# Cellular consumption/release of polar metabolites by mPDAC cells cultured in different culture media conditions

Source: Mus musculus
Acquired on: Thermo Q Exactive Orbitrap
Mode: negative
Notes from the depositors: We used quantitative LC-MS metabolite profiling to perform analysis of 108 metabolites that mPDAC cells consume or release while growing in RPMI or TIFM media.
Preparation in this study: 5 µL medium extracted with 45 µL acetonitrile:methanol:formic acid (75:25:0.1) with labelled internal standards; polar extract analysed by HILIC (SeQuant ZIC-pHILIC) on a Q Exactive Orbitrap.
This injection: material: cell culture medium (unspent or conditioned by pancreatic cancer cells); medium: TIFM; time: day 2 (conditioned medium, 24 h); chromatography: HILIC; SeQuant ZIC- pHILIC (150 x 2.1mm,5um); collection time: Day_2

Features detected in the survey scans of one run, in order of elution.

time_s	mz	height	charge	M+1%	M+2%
836	312.852	4.1e4	-	-	-
836	104.005	3.7e4	-	-	-
836	314.850	3.2e4	-	-	-
837	240.873	1.2e5	-	-	-
837	237.873	9.2e4	-	-	-
837	318.851	7.0e4	-	-	-
837	242.875	5.1e4	-	-	-
837	115.004	3.8e4	-	-	-
837	391.912	2.2e4	-	-	-
838	136.937	2.9e4	-	-	-
838	350.360	2.1e4	-	-	-
839	236.872	5.7e4	-	-	-
839	236.955	5.3e4	-	-	-
839	423.929	3.6e4	-	-	-
839	159.493	3.5e4	-	-	-
841	313.934	1.5e5	-	-	-
841	397.044	3.1e4	-	-	-
841	234.931	2.5e4	-	-	-
842	314.933	3.2e4	-	-	-
842	315.931	2.1e4	-	-	-
843	172.967	5.5e4	-	-	-
843	325.086	4.8e4	-	-	-
843	293.893	3.4e4	-	-	-
843	209.069	2.6e4	-	-	-
843	204.915	2.5e4	-	-	-
843	334.954	2.0e4	-	-	-
844	319.066	2.3e5	-	-	-
844	185.092	2.9e4	-	-	-
844	229.082	2.3e4	-	-	-
844	241.088	2.2e4	-	-	-
844	107.935	2.1e4	-	-	-
844	321.063	2.0e4	-	-	-
845	151.120	1.4e5	-	-	-
845	155.948	6.2e4	-	-	-
845	159.487	3.9e4	-	-	-
845	408.669	2.2e4	-	-	-
847	188.095	4.4e4	-	-	-
848	237.953	4.2e4	-	-	-
848	320.066	3.4e4	-	-	-
848	637.955	2.9e4	-	-	-
849	94.994	1.1e5	-	-	-
849	215.966	2.3e4	-	-	-
850	115.004	3.2e4	-	-	-
850	523.374	2.6e4	-	-	-
851	94.978	9.1e4	-	-	-
851	423.969	3.1e4	-	-	-
853	94.994	1.1e5	-	-	-
855	94.972	4.6e4	-	-	-
855	172.936	2.3e4	-	-	-
855	170.944	2.0e4	-	-	-
858	209.011	2.0e5	1	13	-
858	77.015	6.6e4	-	-	-
858	136.045	5.2e4	-	-	-
858	91.031	3.7e4	-	-	-
858	637.945	3.2e4	-	-	-
858	83.037	2.1e4	-	-	-
858	272.924	2.0e4	-	-	-
859	162.962	5.3e4	-	-	-
859	423.940	4.0e4	-	-	-
859	159.488	3.8e4	-	-	-
859	414.879	2.7e4	-	-	-
859	164.037	2.0e4	-	-	-
860	104.004	3.1e4	-	-	-
861	484.884	7.4e4	-	-	-
861	364.892	2.3e4	-	-	-
861	408.903	2.1e4	-	-	-
862	337.901	2.7e4	-	-	-
864	94.994	1.3e5	-	-	-
865	407.906	4.9e4	-	-	-
865	562.862	2.6e4	-	-	-
865	294.891	2.2e4	-	-	-
866	294.000	2.4e4	-	-	-
867	94.978	9.3e4	-	-	-
867	115.005	3.7e4	-	-	-
867	215.966	2.2e4	-	-	-
871	94.994	1.4e5	-	-	-
871	159.485	3.5e4	-	-	-
871	127.012	2.4e4	-	-	-
871	662.395	2.2e4	-	-	-
872	111.021	2.8e4	-	-	-
873	172.966	6.1e4	-	-	-
876	381.241	3.7e4	-	-	-
877	175.956	3.9e4	2	27	-
877	234.931	2.8e4	-	-	-
877	359.259	2.3e4	-	-	-
878	178.123	1.0e5	-	-	-
878	307.073	3.8e4	-	-	-
878	353.093	2.5e4	-	-	-
878	154.063	2.2e4	-	-	-
879	241.101	5.2e4	-	-	-
879	104.004	3.8e4	-	-	-
879	115.004	3.4e4	-	-	-
880	201.108	1.7e5	-	-	-
880	136.100	1.3e5	-	-	-
880	131.047	2.0e4	-	-	-
882	172.952	7.4e4	-	-	-
882	180.123	3.5e4	-	-	-
882	194.898	2.3e4	-	-	-
883	263.109	4.4e4	-	-	-
883	423.923	3.8e4	-	-	-
884	172.967	6.1e4	-	-	-
884	154.961	2.1e4	-	-	-
884	211.099	2.0e4	-	-	-
885	94.994	1.5e5	-	-	-
885	172.952	5.5e4	-	-	-
885	156.945	4.9e4	-	-	-
886	94.990	5.0e4	-	-	-
886	285.091	3.5e4	-	-	-
886	172.982	2.7e4	-	-	-
886	164.037	2.2e4	-	-	-
886	173.963	2.2e4	-	-	-
887	136.045	4.0e4	-	-	-
889	291.896	3.2e4	-	-	-
889	194.898	3.0e4	-	-	-
890	553.752	2.5e4	-	-	-
893	172.952	4.1e4	-	-	-
895	94.990	3.9e4	-	-	-
897	492.561	2.2e4	-	-	-
897	253.886	2.1e4	-	-	-
898	94.978	8.5e4	-	-	-
898	194.898	4.2e4	-	-	-
898	94.972	2.9e4	-	-	-
901	136.045	4.3e4	-	-	-
901	99.926	2.9e4	-	-	-
901	498.831	2.7e4	-	-	-
901	334.953	2.2e4	-	-	-
902	274.883	1.2e5	-	-	-
902	196.978	2.5e4	-	-	-
903	446.852	4.4e4	-	-	-
903	115.005	4.4e4	-	-	-
903	194.900	4.1e4	-	-	-
903	753.662	2.0e4	-	-	-
904	94.991	3.6e4	-	-	-
906	352.861	4.4e4	-	-	-
907	429.841	2.3e4	-	-	-
907	369.874	2.2e4	-	-	-
908	668.099	2.2e4	-	-	-
909	159.489	3.8e4	-	-	-
909	553.739	2.3e4	-	-	-
910	94.994	1.7e5	-	-	-
912	99.926	3.1e4	-	-	-
912	637.953	3.1e4	-	-	-
913	368.874	5.9e4	-	-	-
913	136.045	3.2e4	-	-	-
913	87.317	2.0e4	-	-	-
914	118.928	6.5e4	-	-	-
914	78.920	3.7e4	-	-	-
915	194.915	4.2e4	-	-	-
916	290.896	1.4e5	-	-	-
918	194.898	5.1e4	-	-	-
918	172.952	4.4e4	-	-	-
919	350.864	2.4e5	-	-	-
919	115.004	3.5e4	-	-	-
920	159.486	3.8e4	-	-	-
920	176.897	3.4e4	-	-	-
921	94.994	1.5e5	-	-	-
921	270.891	7.7e4	-	-	-
921	428.841	5.9e4	-	-	-
922	115.004	3.5e4	-	-	-
922	193.913	2.1e4	-	-	-
924	114.935	1.0e5	-	-	-
924	143.917	3.6e4	-	-	-
924	423.940	2.2e4	-	-	-
925	334.954	2.3e4	-	-	-
926	351.863	6.8e4	-	-	-
927	127.012	2.1e4	-	-	-
929	112.938	1.1e5	-	-	-
929	194.898	4.1e4	-	-	-
929	865.186	2.3e4	-	-	-
930	94.978	8.1e4	-	-	-
930	553.745	2.4e4	-	-	-
931	115.005	3.3e4	-	-	-
935	172.967	3.7e4	-	-	-
935	224.918	2.1e4	-	-	-
940	94.978	9.5e4	-	-	-
940	94.973	4.3e4	-	-	-
940	194.899	3.7e4	-	-	-
940	225.006	2.6e4	-	-	-
940	94.968	2.2e4	-	-	-
940	553.705	2.1e4	-	-	-
941	94.984	7.5e4	-	-	-
943	188.419	2.1e4	-	-	-
944	211.099	2.0e4	-	-	-
946	662.406	2.1e4	-	-	-
947	94.994	1.8e5	-	-	-
947	172.967	4.1e4	-	-	-
948	83.037	2.0e4	-	-	-
949	297.920	2.7e4	-	-	-
950	159.486	3.6e4	-	-	-
954	238.894	2.1e5	-	-	-
954	260.876	4.0e4	-	-	-
954	334.992	2.1e4	-	-	-
955	318.861	5.3e4	-	-	-
955	115.004	3.5e4	-	-	-
957	252.926	2.6e4	-	-	-
957	865.171	2.2e4	-	-	-
958	94.990	3.3e4	-	-	-
959	210.903	2.0e4	-	-	-
960	423.940	4.4e4	-	-	-
960	188.418	2.5e4	-	-	-
963	172.952	4.0e4	-	-	-
964	172.967	3.0e4	-	-	-
965	412.095	2.2e4	-	-	-
966	172.952	3.9e4	-	-	-
966	423.931	3.7e4	-	-	-
966	865.167	2.3e4	-	-	-
967	136.045	3.2e4	-	-	-
967	637.948	3.1e4	-	-	-
970	159.490	3.2e4	-	-	-
971	172.967	3.2e4	-	-	-
971	222.917	2.0e4	-	-	-
974	423.958	2.8e4	-	-	-
975	637.955	3.0e4	-	-	-
982	159.492	3.3e4	-	-	-
985	423.940	3.9e4	-	-	-
986	172.952	4.6e4	-	-	-
987	94.994	2.2e5	-	-	-
